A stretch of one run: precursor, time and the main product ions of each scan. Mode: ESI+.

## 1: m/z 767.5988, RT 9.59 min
190.903:5 216.184:4 226.951:5 284.817:5 300.910:6 357.279:100 358.286:17

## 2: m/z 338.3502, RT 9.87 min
69.070:95 81.071:56 83.086:100 93.071:64 95.086:75 97.066:65 97.102:75 100.076:49 107.086:45 109.101:39 111.081:42 114.092:37 121.102:62 135.117:70

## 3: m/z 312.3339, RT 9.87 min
74.060:39 79.055:18 81.072:22 88.076:100 97.103:42 100.076:40 102.094:32 111.078:24 116.106:51 125.097:36 130.122:24 148.088:23 151.151:24 158.157:53

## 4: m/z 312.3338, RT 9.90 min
74.062:31 88.076:100 95.085:36 97.064:20 100.074:18 102.091:42 103.097:27 111.080:25 116.107:45 121.062:19 121.102:32 135.123:25 158.156:22 242.248:20

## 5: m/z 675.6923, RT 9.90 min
97.101:4 111.118:3 123.117:3 135.116:3 142.124:3 149.131:3 198.185:3 303.305:13 304.308:3 321.316:21 322.320:7 338.343:100 339.346:25 340.350:5

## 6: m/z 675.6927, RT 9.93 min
83.086:4 95.086:4 97.102:6 109.101:4 111.117:7 114.092:4 128.108:5 135.117:5 149.133:6 303.305:15 321.315:23 322.319:8 338.342:100 339.345:23

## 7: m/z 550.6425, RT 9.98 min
80.949:57 184.891:100 284.818:42 548.462:54

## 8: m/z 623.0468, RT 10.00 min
125.993:5 331.955:14 351.957:5 353.960:7 393.972:14 413.979:11 415.973:21 455.989:16 457.983:6 475.993:25 477.990:42 540.006:100 541.013:11 558.020:38

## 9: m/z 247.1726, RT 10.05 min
66.034:5 76.938:3 83.060:11 107.061:10 118.968:3 124.087:100 125.091:7 148.089:17 165.111:5

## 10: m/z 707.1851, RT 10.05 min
123.042:36 149.045:34 223.065:62 284.811:34 287.005:52 298.085:32 299.061:71 355.067:34 356.070:72 357.069:100 359.014:34 374.095:40 431.088:55 705.370:30

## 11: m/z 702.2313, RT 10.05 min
223.063:29 225.045:16 285.013:17 297.082:15 299.065:32 300.064:16 341.018:33 355.070:100 356.071:57 357.070:18 359.029:40 360.030:16 371.100:23 429.086:27

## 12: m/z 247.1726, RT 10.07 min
66.035:12 76.932:9 83.062:7 107.061:11 124.088:100 125.090:11 135.971:5 148.084:13 165.112:5 194.869:6

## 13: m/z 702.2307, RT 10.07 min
73.049:11 223.065:54 225.064:13 281.053:13 285.012:27 297.081:14 299.064:33 355.068:100 356.073:49 357.073:11 359.029:54 371.103:35 373.087:15 429.085:23

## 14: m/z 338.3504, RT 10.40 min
69.070:47 81.070:48 83.086:100 93.070:51 95.086:68 97.065:35 97.102:66 100.076:42 107.086:47 109.101:47 111.080:33 114.092:39 121.101:47 135.116:41

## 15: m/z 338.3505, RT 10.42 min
69.070:86 79.054:32 81.071:41 83.086:100 93.071:39 95.086:52 97.066:51 97.101:59 100.076:45 107.086:29 111.081:42 114.091:38 121.102:63 135.117:47

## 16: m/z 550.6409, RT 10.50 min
121.063:67 215.034:79 249.111:63 311.203:60 351.178:100

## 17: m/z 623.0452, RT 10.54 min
269.942:6 290.931:7 373.968:5 393.972:18 413.975:13 415.973:10 455.991:17 457.986:7 475.997:15 477.992:32 478.989:6 540.007:100 541.006:5 558.017:29

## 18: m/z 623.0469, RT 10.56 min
269.940:5 331.955:11 351.959:8 393.971:20 395.967:6 413.975:9 414.969:6 415.973:11 455.986:15 475.995:17 477.990:37 540.005:100 541.012:11 558.018:36

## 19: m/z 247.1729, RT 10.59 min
83.061:8 107.060:11 124.087:100 125.091:6 148.088:20 165.114:7 234.198:4

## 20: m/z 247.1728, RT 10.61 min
66.035:4 83.062:8 107.061:10 116.983:3 117.960:4 124.087:100 125.091:13 148.088:13 149.089:4 165.117:8

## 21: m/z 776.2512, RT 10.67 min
223.065:43 281.052:27 297.082:22 299.063:54 355.070:100 356.071:71 357.066:22 359.031:30 371.100:59 372.095:16 373.102:24 415.034:21 429.086:31 430.093:15

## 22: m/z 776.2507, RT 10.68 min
223.065:25 224.064:18 281.050:25 299.062:50 355.072:100 356.069:36 357.069:35 359.032:22 361.024:17 371.103:66 372.098:22 373.102:18 429.086:36 445.120:24

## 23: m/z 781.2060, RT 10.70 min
216.923:23 223.064:34 299.064:40 300.066:28 355.069:73 356.070:100 357.069:70 358.075:25 359.027:24 360.032:24 371.103:40 373.101:62 429.087:33 431.085:27

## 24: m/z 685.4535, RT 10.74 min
190.903:66 205.046:100 330.841:85 342.784:71 353.811:71 392.974:67 669.610:60

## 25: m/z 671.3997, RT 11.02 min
90.977:43 132.990:46 226.951:100 279.120:76 320.864:46 325.008:49 346.966:45

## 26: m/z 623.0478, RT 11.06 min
90.978:7 216.923:6 331.951:8 351.959:6 393.973:14 413.978:15 415.976:16 455.987:23 457.980:6 475.995:22 477.986:39 540.005:100 541.011:8 558.014:34

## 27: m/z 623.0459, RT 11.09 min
80.947:6 125.992:6 331.956:12 351.964:7 393.969:18 413.981:13 415.968:6 416.959:9 455.987:21 475.995:21 477.990:33 540.005:100 541.010:13 558.014:32

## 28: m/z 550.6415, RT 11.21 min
90.974:92 184.894:81 210.184:87 216.922:100 297.125:96 548.611:80

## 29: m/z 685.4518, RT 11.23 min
80.952:100 216.926:53 226.950:48

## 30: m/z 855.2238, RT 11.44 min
216.921:24 223.064:28 299.070:46 355.072:100 356.070:58 357.067:62 361.021:33 371.109:26 372.103:25 373.099:36 430.096:24 431.091:24 445.129:32 447.118:31

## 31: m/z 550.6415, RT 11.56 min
90.977:100 158.965:28 205.089:43 293.101:40 298.350:33 381.189:32

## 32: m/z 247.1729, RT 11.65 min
66.036:5 83.061:7 107.062:15 124.087:100 125.089:6 148.088:15 149.089:3 163.972:2 165.117:3

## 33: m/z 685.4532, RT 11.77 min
158.960:51 196.985:22 216.924:100 218.922:28 226.954:78 243.945:37 352.893:28 677.739:26

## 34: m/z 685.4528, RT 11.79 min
80.950:34 158.963:26 216.925:100 226.950:92 243.937:30 377.228:28 497.249:27 624.177:26 683.454:27

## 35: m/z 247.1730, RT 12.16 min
66.034:6 83.060:11 84.066:1 107.062:10 118.970:2 124.087:100 125.088:8 135.974:2 143.972:1 148.087:18 149.091:3 165.114:5

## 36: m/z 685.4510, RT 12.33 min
80.948:46 90.977:20 158.964:42 181.083:20 184.889:16 216.923:79 218.922:21 226.954:100 237.109:21 280.902:19 315.188:19 447.175:24 551.394:19 683.431:23

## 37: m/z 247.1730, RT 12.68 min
66.035:2 83.061:4 107.060:14 124.087:100 125.085:4 148.088:17 149.088:3 165.114:3

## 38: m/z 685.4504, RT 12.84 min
158.965:47 161.029:23 216.925:73 218.918:42 226.950:100 274.879:24 520.838:23

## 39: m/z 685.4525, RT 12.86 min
64.980:9 90.977:21 158.967:19 175.958:9 208.889:8 216.926:59 218.922:23 221.124:8 226.953:100 304.082:13 311.142:11 347.051:9 352.895:10 413.176:8

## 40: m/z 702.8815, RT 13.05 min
90.978:13 132.988:5 200.953:16 216.921:16 226.952:100 227.957:5 306.896:4 315.195:5 362.925:9 430.912:7 496.936:4 607.388:4 700.639:4

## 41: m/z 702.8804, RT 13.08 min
90.979:4 158.963:12 200.954:13 216.923:7 218.924:3 226.952:100 227.957:11 228.956:4 294.938:9 296.870:4 362.928:12 367.088:3 367.172:3 430.913:4

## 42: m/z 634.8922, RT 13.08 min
158.967:14 200.950:10 216.923:12 218.922:8 226.952:100 294.943:8 362.851:5 362.934:28 430.917:18 594.986:5 633.149:10

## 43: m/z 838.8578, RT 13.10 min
90.978:13 158.966:7 216.923:13 226.954:100 294.938:17 336.929:10 352.901:9 362.853:6 362.928:57 430.914:82 488.869:6 498.896:7 566.894:16 572.849:8

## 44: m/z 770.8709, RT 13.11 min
90.978:4 158.965:19 200.952:7 216.922:8 218.922:6 226.952:100 274.886:4 280.904:5 294.944:14 336.925:5 362.926:24 430.917:24 498.898:6 566.793:5

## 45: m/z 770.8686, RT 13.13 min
90.977:4 158.963:21 218.920:4 226.953:100 227.967:4 294.939:17 362.926:54 410.851:5 429.783:4 430.916:43 431.919:4 437.237:3 498.901:5 514.893:4

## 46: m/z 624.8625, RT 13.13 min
90.977:3 158.965:4 200.955:3 216.925:12 218.923:2 226.952:18 352.896:3 393.975:2 477.993:3 540.009:12 541.018:2 558.015:3 622.028:100 623.033:19

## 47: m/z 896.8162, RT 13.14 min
158.966:17 216.922:10 226.954:100 294.938:10 352.899:28 354.898:16 362.928:26 420.887:55 422.885:18 430.913:35 488.876:31 490.875:13 556.864:28 624.847:16

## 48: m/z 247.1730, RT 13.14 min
66.035:4 83.061:10 107.061:11 108.065:1 124.087:100 125.091:7 148.087:19 149.089:2 165.114:4

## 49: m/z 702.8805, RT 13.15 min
90.978:7 158.965:15 200.952:2 216.921:2 218.919:1 226.952:100 227.955:6 228.955:2 294.940:7 310.939:2 362.929:24 430.916:9

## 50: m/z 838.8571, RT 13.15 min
158.963:6 226.951:100 227.957:5 242.925:4 294.942:14 336.927:4 352.894:3 362.927:71 430.913:73 431.914:8 498.902:19 566.885:16 634.881:5 770.844:4

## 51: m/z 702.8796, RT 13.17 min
90.977:4 158.965:11 200.952:1 226.952:100 227.955:5 294.938:8 295.942:1 362.926:23 363.930:2 364.934:1 430.912:12 498.899:2

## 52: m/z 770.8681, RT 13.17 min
90.977:4 158.967:9 200.954:3 226.952:100 227.956:7 228.957:2 294.939:10 336.940:3 362.927:45 363.928:2 430.913:27 498.906:6 566.882:2 634.874:2

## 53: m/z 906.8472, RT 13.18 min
158.965:19 226.951:100 247.166:19 294.941:19 362.928:67 420.888:6 430.914:98 431.924:5 498.900:44 566.891:35 634.882:9 702.867:10 770.848:7 838.844:7

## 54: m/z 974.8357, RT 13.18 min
90.978:8 158.963:5 200.954:9 226.951:72 294.942:7 362.927:42 430.915:100 432.917:7 498.906:38 566.887:45 567.884:4 634.872:15 702.860:24 770.849:6

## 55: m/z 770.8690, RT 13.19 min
158.965:9 216.930:4 226.953:100 227.959:5 228.951:2 280.897:2 292.900:2 294.940:5 306.892:2 362.928:30 364.932:2 430.914:25 498.901:7 566.899:2

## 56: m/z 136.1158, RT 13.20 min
64.930:8 79.055:13 105.045:6 106.066:22 120.081:47 121.090:100 122.093:12 134.095:15

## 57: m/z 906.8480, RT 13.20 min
158.965:19 226.952:92 227.954:12 247.168:21 248.171:8 294.935:12 362.929:51 363.924:7 422.885:8 430.912:100 431.917:9 498.902:38 566.889:18 634.874:11

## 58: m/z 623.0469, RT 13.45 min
331.957:9 393.970:14 413.980:8 415.973:12 455.991:15 457.987:9 475.995:14 477.988:37 540.006:100 541.011:11 558.019:27

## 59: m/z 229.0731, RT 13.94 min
72.938:44 74.953:26 84.960:53 90.948:37 97.970:38 100.933:38 105.936:50 113.965:30 118.943:100 128.949:68 135.945:37 145.931:30 163.941:47 181.951:36

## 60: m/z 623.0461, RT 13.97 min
289.944:5 290.928:5 331.955:7 351.960:7 393.973:18 413.975:12 415.970:11 455.989:20 475.994:17 477.990:34 478.989:5 540.007:100 541.012:14 558.018:38

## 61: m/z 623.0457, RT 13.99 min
331.956:11 351.961:9 393.970:18 413.978:14 415.972:15 455.986:21 457.985:5 475.995:22 477.990:38 478.988:4 540.006:100 541.010:14 558.016:31 559.023:4

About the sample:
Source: Homo sapiens
Acquired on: maXis
Preparation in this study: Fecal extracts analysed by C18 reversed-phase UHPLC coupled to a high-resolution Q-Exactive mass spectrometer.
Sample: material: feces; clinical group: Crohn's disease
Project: IBD Severity Part 2 Human Samples
